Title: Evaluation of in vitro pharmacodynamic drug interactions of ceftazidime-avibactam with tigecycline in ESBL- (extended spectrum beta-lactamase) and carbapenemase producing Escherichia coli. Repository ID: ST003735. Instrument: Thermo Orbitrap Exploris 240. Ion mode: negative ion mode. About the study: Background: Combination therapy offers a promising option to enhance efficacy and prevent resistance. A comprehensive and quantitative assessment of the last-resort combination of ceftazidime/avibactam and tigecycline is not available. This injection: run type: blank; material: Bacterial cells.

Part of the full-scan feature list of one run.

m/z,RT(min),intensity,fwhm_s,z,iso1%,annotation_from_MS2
61.0182,3.71,2.0e6,9,-,-,
60.0173,3.72,2.5e6,4,-,-,
65.0146,3.74,2.3e6,15,-,-,
61.0181,3.75,2.0e6,3,-,-,
232.7640,3.78,5.1e6,15,-,-,
230.7665,3.78,2.7e6,9,-,-,
194.9739,3.82,2.5e6,3,1,6,
106.0412,3.84,3.3e6,4,-,-,C5H4N3-
61.0181,3.87,2.0e6,2,-,-,
60.0173,3.91,2.7e6,13,1,2,
83.0252,3.92,2.3e6,14,-,-,C3H3N2O-
132.8680,3.96,3.3e6,10,-,-,
60.0173,4.02,2.5e6,3,-,-,
61.0181,4.02,2.0e6,14,-,-,
83.0251,4.03,2.4e6,6,-,-,C3H3N2O-
194.9739,4.04,2.6e6,4,1,6,
106.0412,4.06,1.1e7,7,1,5,C5H4N3-
60.0173,4.06,2.5e6,2,-,-,
230.7664,4.10,3.0e6,4,-,-,
60.0172,4.10,2.5e6,3,-,-,
60.0174,4.13,2.5e6,2,-,-,
132.8680,4.17,3.4e6,9,-,-,
60.0173,4.20,2.6e6,7,-,-,
60.0174,4.24,2.4e6,3,-,-,
106.0411,4.27,1.2e7,2,1,5,C5H4N3-
65.0146,4.27,2.4e6,7,-,-,
60.0172,4.28,2.6e6,12,-,-,
132.8680,4.30,3.5e6,7,-,-,
230.7664,4.38,3.4e6,17,-,-,
61.0182,4.38,2.1e6,3,-,-,
106.0412,4.42,2.6e6,4,-,-,C5H4N3-
61.0181,4.42,2.0e6,6,-,-,
60.0174,4.46,2.6e6,4,-,-,
61.0181,4.47,2.1e6,7,-,-,
232.7640,4.48,5.9e6,7,-,-,
106.0412,4.50,2.1e6,3,-,-,C5H4N3-
232.7640,4.55,6.1e6,4,-,-,
230.7664,4.55,3.3e6,4,-,-,
60.0174,4.55,2.4e6,3,-,-,
61.0182,4.57,2.1e6,2,-,-,
65.0146,4.61,2.4e6,2,-,-,
60.0173,4.66,2.8e6,9,-,-,
61.0182,4.66,2.1e6,4,-,-,
106.0412,4.69,2.7e6,2,1,4,C5H4N3-
230.7664,4.72,3.6e6,7,-,-,
60.0173,4.75,2.6e6,2,1,2,
230.7664,4.77,3.8e6,2,-,-,
230.7664,4.86,3.8e6,7,-,-,
132.8680,4.86,2.7e6,6,-,-,
223.7984,4.87,4.8e6,6,-,-,
60.0173,4.87,2.6e6,6,-,-,
61.0181,4.87,2.1e6,17,-,-,
61.9884,4.87,2.1e6,10,-,-,
60.0173,4.92,2.8e6,4,-,-,
106.0412,4.92,2.0e6,4,1,5,C5H4N3-
132.8680,4.98,2.7e6,11,-,-,
230.7664,4.99,4.3e6,10,-,-,
240.9697,5.03,2.2e6,8,-,-,
61.0181,5.03,2.1e6,5,-,-,
230.7664,5.08,4.1e6,3,-,-,
132.8680,5.10,2.8e6,10,-,-,
223.7984,5.11,5.5e6,17,-,-,
60.0174,5.12,2.5e6,2,-,-,
230.7664,5.14,4.1e6,9,-,-,
61.9884,5.15,2.1e6,5,-,-,
60.0174,5.17,2.6e6,2,1,2,
223.7984,5.21,5.3e6,6,-,-,
60.0172,5.21,2.8e6,4,-,-,
61.9884,5.21,2.2e6,7,-,-,
60.0173,5.24,2.7e6,6,-,-,
240.9697,5.24,2.5e6,9,-,-,
60.0173,5.27,2.7e6,2,-,-,
247.8430,5.28,3.0e6,115,-,-,
61.9884,5.28,2.3e6,3,-,-,
223.7984,5.29,5.4e6,6,-,-,
245.8450,5.29,2.7e6,125,-,-,
240.9697,5.30,2.7e6,8,-,-,
61.9884,5.30,2.3e6,4,-,-,
60.0173,5.32,2.5e6,5,-,-,
61.9884,5.38,2.3e6,4,-,-,
60.0173,5.39,2.7e6,4,-,-,
61.0181,5.39,2.1e6,5,-,-,
132.8680,5.40,2.8e6,4,-,-,
223.7984,5.41,5.7e6,7,-,-,
240.9697,5.49,2.7e6,9,-,-,
223.7984,5.50,5.7e6,5,-,-,
60.0173,5.50,3.0e6,12,1,2,
232.7640,5.54,7.7e6,70,-,-,
230.7664,5.54,4.0e6,5,-,-,
61.9884,5.62,2.4e6,19,-,-,
61.0181,5.62,2.2e6,14,-,-,
60.0174,5.64,2.5e6,3,-,-,
60.0173,5.66,2.9e6,8,-,-,
223.7985,5.67,5.9e6,3,-,-,
61.0182,5.69,2.0e6,3,-,-,
132.8681,5.71,3.0e6,3,-,-,
132.8680,5.74,3.1e6,3,-,-,
61.0181,5.74,2.1e6,6,-,-,
234.7615,5.75,5.2e6,138,-,-,
230.7664,5.75,3.9e6,6,-,-,
60.0173,5.76,2.9e6,3,-,-,
240.9697,5.76,2.7e6,7,-,-,
61.9884,5.77,2.4e6,14,-,-,
223.7984,5.83,6.8e6,4,-,-,
61.0181,5.83,2.2e6,4,-,-,
240.9697,5.84,2.6e6,4,-,-,
60.0174,5.85,2.6e6,3,1,3,
223.7984,5.87,7.4e6,7,-,-,
132.8680,5.87,3.6e6,11,-,-,
61.0181,5.87,2.1e6,3,-,-,
60.0173,5.91,2.7e6,2,-,-,
61.0181,5.92,2.0e6,4,-,-,
60.0173,5.93,2.9e6,2,-,-,
230.7664,5.96,4.1e6,14,-,-,
240.9697,5.96,2.5e6,7,-,-,
60.0173,5.98,2.8e6,3,-,-,
132.8680,6.02,4.0e6,9,-,-,
60.0172,6.02,2.7e6,4,-,-,
60.0173,6.05,2.6e6,2,-,-,
240.9697,6.06,2.4e6,24,-,-,
60.0173,6.13,2.7e6,12,-,-,
223.7984,6.17,8.7e6,3,-,-,
61.9884,6.18,2.0e6,14,-,-,
168.8364,6.20,2.2e6,6,-,-,
195.8554,6.21,4.4e6,29,-,-,
230.7664,6.23,3.6e6,14,-,-,
61.0181,6.23,2.2e6,7,-,-,
197.8524,6.25,5.3e6,29,-,-,
134.8652,6.25,2.3e6,12,-,-,
60.0173,6.26,2.7e6,2,-,-,
60.0174,6.28,2.7e6,2,-,-,
168.8365,6.32,2.9e6,7,-,-,
223.7984,6.33,9.1e6,11,-,-,
134.8653,6.34,2.4e6,8,-,-,
60.0174,6.37,2.6e6,4,-,-,
221.8007,6.38,6.2e6,100,-,-,
60.0173,6.40,2.8e6,8,-,-,
61.0181,6.41,2.0e6,14,-,-,
223.7984,6.43,9.3e6,6,-,-,
132.8680,6.43,5.2e6,7,-,-,
134.8653,6.43,2.6e6,8,-,-,
230.7664,6.45,2.9e6,5,-,-,
168.8364,6.47,3.7e6,8,-,-,
60.0174,6.50,2.7e6,3,-,-,
168.8364,6.54,3.7e6,6,-,-,
230.7663,6.54,2.6e6,4,-,-,
223.7984,6.55,9.3e6,7,-,-,
170.8334,6.55,5.9e6,26,1,5,
132.8680,6.55,5.7e6,9,-,-,
134.8652,6.55,3.4e6,7,-,-,
60.0172,6.55,2.7e6,4,-,-,
61.0182,6.59,2.0e6,4,-,-,
230.7664,6.60,2.3e6,9,-,-,
170.8334,6.61,5.9e6,3,-,-,
60.0173,6.61,2.7e6,4,1,2,
132.8680,6.62,6.0e6,4,-,-,
60.0173,6.64,2.6e6,4,1,2,
61.0181,6.65,2.0e6,4,-,-,
223.7984,6.70,8.5e6,12,-,-,
60.0173,6.79,2.6e6,4,-,-,
132.8680,6.80,6.8e6,6,-,-,
61.0181,6.80,2.1e6,11,-,-,
60.0173,6.81,2.6e6,2,-,-,
60.0173,6.83,2.6e6,2,-,-,
60.0174,6.85,2.3e6,2,-,-,
223.7983,6.90,7.6e6,3,-,-,
168.8364,6.90,3.0e6,5,-,-,
134.8654,6.91,6.2e6,49,-,-,
60.0173,6.92,2.6e6,4,-,-,
169.8342,6.98,5.6e6,19,-,-,
167.8369,6.98,4.0e6,21,-,-,
171.8318,6.98,2.0e6,19,-,-,
168.8364,7.00,3.0e6,2,-,-,
132.8680,7.01,6.8e6,12,-,-,
60.0174,7.03,2.4e6,2,-,-,
61.0183,7.03,2.0e6,2,-,-,
223.7984,7.07,8.7e6,11,-,-,
60.0174,7.07,2.5e6,3,-,-,
230.7664,7.07,2.0e6,32,-,-,
61.0182,7.11,2.1e6,5,-,-,
60.0173,7.12,2.8e6,12,-,-,
168.8365,7.14,6.1e6,9,-,-,
61.0182,7.14,2.0e6,4,-,-,
170.8334,7.15,9.4e6,11,-,-,
61.0182,7.21,2.1e6,3,-,-,
223.7984,7.22,8.9e6,6,-,-,
170.8335,7.24,9.4e6,6,-,-,
132.8680,7.24,6.6e6,6,-,-,
61.0182,7.25,2.1e6,8,-,-,
223.7984,7.28,9.0e6,7,-,-,
132.8680,7.28,6.9e6,8,-,-,
197.8524,7.28,3.0e6,21,-,-,
60.0173,7.28,2.8e6,4,1,2,
195.8554,7.28,2.6e6,21,-,-,
240.9698,7.28,2.1e6,56,-,-,
141.0171,7.31,2.3e6,23,-,-,
60.0173,7.32,2.7e6,2,-,-,
168.8365,7.33,5.9e6,3,-,-,
60.0173,7.37,2.7e6,4,-,-,
168.8365,7.39,7.3e6,2,-,-,
